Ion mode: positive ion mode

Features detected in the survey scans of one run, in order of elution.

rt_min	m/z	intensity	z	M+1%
2.96	169.995	5.1e0	-	-
2.98	151.947	4.1e0	-	-
2.98	128.951	3.2e1	-	-
2.98	137.965	4.1e0	-	-
2.99	112.019	1.1e1	-	-
3.00	171.993	7.3e0	-	-
3.00	142.964	5.1e0	-	-
3.00	101.513	2.0e0	-	-
3.00	263.078	2.0e0	-	-
3.01	916.227	4.1e0	-	-
3.03	116.068	4.1e0	-	-
3.03	109.023	3.0e0	-	-
3.04	131.965	4.1e0	-	-
3.05	186.955	3.6e1	-	-
3.07	145.926	1.6e1	-	-
3.07	117.934	7.1e0	-	-
3.07	182.965	6.1e0	-	-
3.08	485.045	3.0e0	-	-
3.09	130.006	8.1e0	-	-
3.09	102.011	6.1e0	-	-
3.10	141.963	3.8e1	-	-
3.10	127.970	3.0e0	-	-
3.12	100.510	8.1e0	-	-
3.12	234.029	4.1e0	-	-
3.13	229.160	4.1e1	-	-
3.13	102.016	9.1e0	-	-
3.15	701.144	1.3e1	-	-
3.15	112.953	8.1e0	-	-
3.15	129.950	5.1e0	-	-
3.20	209.088	1.2e1	-	-
3.20	117.934	9.1e0	-	-
3.20	444.105	3.0e0	-	-
3.21	115.967	1.2e1	-	-
3.21	154.986	1.2e1	-	-
3.21	146.067	7.9e0	-	-
3.22	443.019	1.3e1	-	-
3.22	322.084	3.0e0	-	-
3.23	406.145	3.3e1	-	-
3.23	110.020	1.2e1	-	-
3.23	139.033	5.1e0	-	-
